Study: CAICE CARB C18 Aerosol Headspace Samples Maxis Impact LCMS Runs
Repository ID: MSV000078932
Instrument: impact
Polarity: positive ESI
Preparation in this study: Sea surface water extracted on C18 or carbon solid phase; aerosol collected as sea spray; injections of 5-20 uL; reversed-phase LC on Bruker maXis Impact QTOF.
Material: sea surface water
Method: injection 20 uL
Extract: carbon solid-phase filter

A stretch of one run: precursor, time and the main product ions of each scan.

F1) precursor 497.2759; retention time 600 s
173.091 <6.8>,
175.156 <6.9>,
186.997 <10.3>,
226.193 <6.4>,
253.055 <6.3>,
254.053 <6.7>,
269.001 <7.7>,
291.049 <6.9>,
308.097 <6.7>,
332.778 <6.5>,
357.154 <6.3>,
364.170 <8.1>,
365.178 <9.2>,
399.700 <6.5>,
413.251 <11.1>,
419.270 <7.3>,
441.215 <37.3>,
442.222 <14.7>,
446.813 <8.3>,
493.171 <6.8>,
494.562 <12.9>,
497.280 <100.0>

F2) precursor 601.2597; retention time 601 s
61.092 <3.2>,
124.105 <3.2>,
129.988 <3.1>,
130.162 <6.2>,
134.085 <3.4>,
236.167 <3.6>,
249.214 <3.4>,
320.228 <3.0>,
341.670 <3.8>,
367.811 <3.5>,
499.289 <3.2>,
519.260 <100.0>,
519.322 <5.9>,
520.262 <29.5>,
521.272 <5.9>,
522.266 <3.2>,
555.362 <3.4>,
599.448 <3.2>

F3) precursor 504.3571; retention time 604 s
121.053 <16.2>,
122.982 <12.1>,
134.094 <14.7>,
147.113 <15.0>,
164.004 <11.9>,
176.084 <13.7>,
177.056 <15.2>,
181.165 <12.6>,
187.003 <12.4>,
235.055 <54.1>,
289.846 <16.0>,
291.113 <27.3>,
293.118 <12.1>,
344.145 <12.4>,
347.179 <100.0>,
348.181 <25.3>,
403.239 <32.5>,
404.249 <13.7>,
405.237 <12.4>,
423.223 <14.4>,
459.314 <24.5>,
502.402 <13.9>

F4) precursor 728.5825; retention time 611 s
133.085 <17.3>,
133.102 <7.6>,
134.105 <10.2>,
155.183 <6.1>,
161.140 <7.3>,
177.115 <8.2>,
191.149 <5.9>,
221.141 <8.4>,
310.073 <5.9>,
344.263 <6.1>,
369.025 <6.2>,
401.232 <7.0>,
418.144 <6.0>,
503.110 <6.2>,
583.394 <7.3>,
613.419 <6.1>,
685.439 <94.9>,
686.435 <100.0>,
687.440 <35.2>,
711.564 <6.1>,
725.368 <8.0>,
728.592 <11.0>

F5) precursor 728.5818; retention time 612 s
117.093 <5.3>,
133.089 <4.6>,
134.085 <4.7>,
242.845 <5.0>,
358.038 <4.8>,
371.156 <5.9>,
385.374 <5.6>,
419.246 <5.2>,
491.456 <5.1>,
537.394 <6.7>,
565.117 <5.8>,
565.421 <5.7>,
607.454 <6.2>,
619.214 <5.0>,
645.487 <8.4>,
685.435 <100.0>,
686.438 <65.8>,
687.437 <20.4>,
687.550 <4.8>,
704.461 <7.3>,
725.117 <4.6>,
725.358 <8.4>

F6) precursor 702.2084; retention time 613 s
223.066 <35.5>,
224.065 <11.8>,
225.045 <13.5>,
266.999 <19.3>,
281.054 <23.2>,
285.013 <16.4>,
297.081 <10.5>,
299.061 <29.6>,
300.063 <9.7>,
341.020 <34.8>,
355.071 <100.0>,
356.072 <41.2>,
357.072 <21.2>,
359.029 <33.8>,
360.031 <12.5>,
361.029 <10.3>,
371.103 <33.5>,
372.102 <16.0>,
429.088 <34.3>,
430.091 <12.6>,
431.087 <10.7>,
445.117 <11.0>

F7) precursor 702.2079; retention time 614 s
149.047 <14.7>,
207.033 <13.7>,
223.065 <56.2>,
224.066 <9.8>,
225.045 <18.5>,
267.000 <21.9>,
268.001 <9.9>,
281.053 <31.8>,
282.054 <11.0>,
285.009 <35.6>,
297.083 <15.5>,
299.063 <31.9>,
341.020 <21.3>,
342.021 <12.5>,
355.071 <100.0>,
356.071 <32.2>,
357.072 <23.4>,
359.030 <42.9>,
360.028 <13.7>,
371.102 <24.8>,
372.102 <10.9>,
429.090 <23.0>

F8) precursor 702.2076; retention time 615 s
149.046 <25.3>,
150.066 <10.1>,
223.067 <42.7>,
225.044 <14.9>,
267.996 <14.4>,
281.051 <40.7>,
285.014 <20.8>,
299.061 <31.1>,
300.064 <16.7>,
341.016 <29.4>,
342.013 <13.0>,
343.010 <9.4>,
355.071 <100.0>,
356.072 <26.5>,
357.062 <13.9>,
358.064 <10.0>,
359.028 <21.2>,
371.101 <28.2>,
373.097 <10.0>,
429.085 <24.0>,
430.093 <11.1>,
551.345 <9.4>

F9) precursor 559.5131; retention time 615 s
104.998 <5.2>,
119.092 <6.7>,
187.012 <5.5>,
214.936 <4.8>,
233.188 <5.2>,
256.266 <6.5>,
277.170 <4.8>,
282.273 <4.8>,
283.041 <4.8>,
299.302 <5.3>,
321.311 <5.5>,
366.344 <4.8>,
371.170 <5.4>,
420.403 <5.1>,
440.443 <5.0>,
467.492 <5.9>,
496.657 <5.1>,
519.240 <6.2>,
556.477 <5.2>,
556.787 <5.8>,
557.438 <71.3>,
559.515 <100.0>

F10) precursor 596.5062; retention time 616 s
122.101 <9.7>,
123.098 <9.5>,
133.087 <20.1>,
172.140 <10.5>,
186.999 <9.9>,
236.993 <11.4>,
268.993 <10.5>,
271.967 <10.7>,
284.280 <9.3>,
292.893 <9.7>,
300.060 <9.9>,
302.915 <9.7>,
309.236 <9.5>,
309.329 <22.7>,
310.312 <100.0>,
311.313 <32.3>,
327.341 <22.5>,
328.339 <22.5>,
369.777 <10.3>,
456.329 <13.4>,
519.252 <37.3>,
561.545 <11.0>

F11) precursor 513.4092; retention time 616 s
96.925 <4.3>,
104.991 <10.9>,
129.988 <3.9>,
183.103 <4.4>,
184.890 <9.6>,
186.998 <11.1>,
204.940 <3.9>,
222.978 <4.4>,
224.876 <6.1>,
263.111 <4.2>,
266.894 <9.1>,
268.998 <5.9>,
269.047 <4.2>,
283.281 <3.9>,
294.734 <4.3>,
322.188 <4.3>,
360.891 <3.9>,
365.207 <3.8>,
373.884 <4.1>,
444.257 <4.0>,
456.516 <4.8>,
513.411 <100.0>

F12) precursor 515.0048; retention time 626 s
104.992 <21.1>,
129.986 <10.5>,
133.090 <12.7>,
135.162 <12.9>,
177.093 <11.2>,
182.176 <11.0>,
184.891 <47.4>,
184.915 <10.8>,
185.886 <12.2>,
186.998 <100.0>,
188.005 <13.2>,
205.008 <12.0>,
212.017 <10.8>,
224.895 <10.8>,
239.080 <11.2>,
266.894 <18.7>,
268.999 <60.5>,
271.008 <11.0>,
373.892 <19.4>,
399.390 <14.6>,
415.266 <11.2>,
513.409 <13.9>

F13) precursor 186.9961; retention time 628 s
104.992 <100.0>,
105.015 <6.7>,
116.058 <10.6>,
119.088 <8.7>,
129.069 <6.9>,
130.079 <10.0>,
132.080 <6.5>,
144.982 <6.7>,
145.097 <11.5>,
146.079 <8.0>,
156.079 <16.1>,
158.094 <20.2>,
159.094 <10.0>,
160.109 <15.0>,
162.990 <5.2>,
170.098 <8.7>,
171.100 <8.5>,
172.117 <9.5>,
173.107 <7.8>,
174.114 <7.2>,
184.100 <8.0>,
185.105 <7.8>

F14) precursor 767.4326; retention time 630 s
101.068 <4.4>,
102.128 <26.7>,
108.078 <4.3>,
191.105 <4.2>,
269.001 <6.2>,
283.263 <4.6>,
293.998 <10.1>,
335.980 <4.3>,
352.724 <4.8>,
373.910 <4.2>,
433.011 <4.3>,
519.254 <5.7>,
520.325 <5.7>,
584.904 <4.6>,
597.878 <4.7>,
615.412 <4.3>,
685.439 <100.0>,
686.441 <39.1>,
687.449 <8.3>,
688.422 <4.5>,
688.459 <6.3>,
765.626 <7.0>

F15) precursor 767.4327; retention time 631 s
50.910 <4.8>,
63.959 <4.6>,
64.915 <5.2>,
102.129 <23.4>,
103.134 <6.4>,
108.077 <5.4>,
266.890 <4.6>,
268.997 <5.4>,
270.015 <4.9>,
293.987 <6.8>,
294.026 <5.0>,
324.805 <5.0>,
348.896 <5.5>,
430.900 <8.3>,
513.243 <4.7>,
685.441 <100.0>,
685.558 <4.5>,
685.787 <6.1>,
686.445 <49.3>,
687.451 <7.5>,
704.473 <4.7>,
747.258 <5.0>

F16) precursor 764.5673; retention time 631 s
89.074 <5.1>,
101.074 <4.3>,
102.105 <4.8>,
102.128 <59.8>,
103.131 <7.9>,
104.992 <8.5>,
186.996 <5.7>,
240.969 <4.3>,
244.957 <4.8>,
269.003 <20.3>,
270.007 <4.3>,
350.927 <4.4>,
433.020 <5.4>,
434.001 <4.3>,
434.959 <4.3>,
452.373 <4.4>,
565.120 <4.5>,
684.277 <5.2>,
685.440 <100.0>,
686.440 <36.1>,
687.437 <10.5>,
761.630 <4.6>

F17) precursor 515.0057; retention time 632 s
104.992 <40.4>,
105.014 <4.8>,
184.894 <10.1>,
186.998 <100.0>,
187.999 <5.7>,
266.896 <6.1>,
269.001 <45.1>,
270.008 <3.4>,
348.899 <5.5>,
373.883 <3.0>,
513.419 <4.5>

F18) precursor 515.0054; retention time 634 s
104.993 <43.6>,
184.892 <7.6>,
186.999 <100.0>,
188.002 <5.0>,
266.897 <5.0>,
269.002 <45.1>,
270.005 <6.1>

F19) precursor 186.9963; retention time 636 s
104.992 <100.0>,
105.104 <4.1>,
130.067 <9.5>,
140.950 <4.1>,
150.947 <8.7>,
156.081 <11.2>,
170.093 <9.5>,
171.107 <5.8>,
173.107 <6.0>,
173.128 <6.2>,
174.113 <5.2>,
184.119 <10.3>

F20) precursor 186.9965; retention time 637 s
104.890 <11.1>,
104.992 <100.0>,
130.076 <13.8>,
144.076 <7.9>,
156.079 <9.3>,
171.106 <15.8>,
172.106 <13.6>,
174.118 <9.5>,
174.139 <10.6>,
176.171 <7.5>

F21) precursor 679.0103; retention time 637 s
104.992 <10.8>,
186.998 <45.8>,
269.001 <100.0>,
270.003 <8.2>,
271.005 <3.6>,
351.002 <6.0>,
433.007 <9.2>,
495.266 <5.0>,
551.331 <7.6>,
607.397 <5.5>

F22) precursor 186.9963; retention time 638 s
87.987 <7.0>,
104.992 <100.0>,
105.993 <11.6>,
120.084 <10.5>,
144.081 <9.1>,
144.982 <10.7>,
147.104 <8.8>,
155.052 <9.1>,
156.081 <10.9>,
159.092 <8.6>,
169.106 <8.6>,
170.098 <8.6>,
171.106 <9.3>,
172.075 <9.1>,
173.106 <19.5>,
174.116 <9.8>,
175.096 <8.1>,
184.111 <16.7>,
185.121 <11.2>

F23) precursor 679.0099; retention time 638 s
104.992 <10.5>,
186.997 <60.5>,
266.893 <3.8>,
269.001 <100.0>,
270.003 <8.6>,
351.002 <6.6>,
433.007 <9.0>,
495.265 <5.5>,
551.328 <8.3>,
552.331 <3.9>,
607.388 <4.9>

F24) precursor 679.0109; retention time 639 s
104.992 <20.2>,
186.998 <70.3>,
188.000 <4.4>,
269.001 <100.0>,
270.004 <6.8>,
351.003 <5.2>,
433.006 <8.7>,
434.010 <3.7>,
495.269 <8.6>,
551.328 <8.4>,
552.332 <3.5>,
607.389 <7.1>,
663.451 <4.4>

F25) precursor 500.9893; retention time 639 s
83.940 <3.6>,
104.991 <54.7>,
151.047 <3.2>,
172.981 <22.4>,
173.013 <3.1>,
173.993 <3.3>,
186.997 <100.0>,
188.003 <6.6>,
254.986 <22.9>,
269.003 <31.2>,
284.981 <3.2>

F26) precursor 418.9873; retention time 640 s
57.892 <7.1>,
90.976 <7.1>,
94.086 <8.2>,
104.991 <81.9>,
106.918 <4.8>,
106.990 <5.0>,
172.981 <40.6>,
182.890 <6.1>,
184.899 <7.1>,
185.145 <5.0>,
186.997 <100.0>,
187.041 <3.9>,
187.098 <8.4>,
187.230 <6.0>,
187.999 <6.9>,
220.107 <5.2>,
254.985 <32.7>,
256.992 <5.5>,
268.917 <6.1>,
268.997 <9.7>,
318.129 <6.1>,
416.393 <9.8>

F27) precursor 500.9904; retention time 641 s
62.020 <3.9>,
73.970 <5.7>,
104.991 <53.4>,
105.986 <4.0>,
106.998 <5.2>,
164.925 <4.5>,
172.982 <17.3>,
184.907 <3.9>,
186.913 <4.1>,
186.997 <100.0>,
187.993 <8.4>,
188.999 <4.3>,
195.954 <3.9>,
252.982 <4.1>,
254.984 <19.0>,
255.996 <7.1>,
266.989 <6.7>,
269.003 <44.8>,
270.004 <7.7>,
284.186 <4.2>,
344.989 <4.7>,
435.030 <4.5>

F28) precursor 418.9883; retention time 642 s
90.976 <7.8>,
104.971 <7.1>,
104.992 <100.0>,
105.993 <6.8>,
106.013 <8.5>,
152.013 <7.1>,
161.099 <7.3>,
172.981 <25.1>,
173.984 <9.2>,
175.030 <6.6>,
186.997 <96.6>,
202.952 <8.3>,
217.903 <7.1>,
244.776 <8.7>,
247.034 <7.5>,
254.985 <13.8>,
268.987 <6.8>,
269.012 <8.5>,
274.983 <6.6>,
353.185 <10.2>,
366.824 <8.3>,
402.882 <6.6>

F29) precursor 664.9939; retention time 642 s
104.991 <18.2>,
186.998 <33.6>,
254.987 <16.9>,
262.988 <23.0>,
263.997 <6.6>,
266.892 <7.0>,
269.000 <100.0>,
271.005 <5.9>,
338.966 <7.7>,
344.988 <13.5>,
351.005 <6.9>,
362.987 <5.3>,
392.993 <5.5>,
420.975 <16.8>,
433.006 <11.4>,
439.245 <7.8>,
495.265 <11.4>,
496.262 <9.1>,
551.339 <7.0>,
607.378 <7.4>,
608.405 <5.7>,
622.016 <15.0>

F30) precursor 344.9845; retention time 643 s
102.968 <4.7>,
104.992 <100.0>,
162.942 <5.0>,
172.952 <6.4>,
176.958 <5.8>,
180.978 <9.8>,
182.957 <6.4>,
190.961 <7.1>,
198.985 <8.7>,
211.212 <4.9>,
248.110 <6.8>,
259.972 <6.4>,
260.954 <6.8>,
262.986 <48.1>,
263.030 <8.0>,
263.993 <5.3>,
264.959 <9.5>,
268.949 <6.4>,
278.964 <5.9>,
302.272 <11.2>,
317.168 <5.3>,
343.219 <6.5>

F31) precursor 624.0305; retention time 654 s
477.987 <4.2>,
540.007 <12.6>,
558.015 <4.0>,
622.029 <100.0>

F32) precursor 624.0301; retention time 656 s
393.970 <5.4>,
455.987 <3.6>,
475.991 <4.3>,
477.987 <5.7>,
540.005 <15.2>,
558.015 <3.5>,
622.029 <100.0>,
624.037 <3.7>

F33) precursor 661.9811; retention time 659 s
104.990 <19.7>,
254.994 <12.0>,
262.975 <9.8>,
262.998 <13.7>,
263.982 <11.0>,
272.915 <12.0>,
273.958 <9.6>,
292.944 <9.6>,
316.944 <9.6>,
322.938 <9.8>,
344.874 <9.4>,
344.980 <10.1>,
368.890 <10.1>,
403.873 <10.8>,
415.961 <12.0>,
421.914 <10.8>,
437.742 <10.1>,
581.850 <13.4>,
605.728 <11.7>,
621.788 <11.7>,
622.028 <100.0>,
622.102 <10.3>
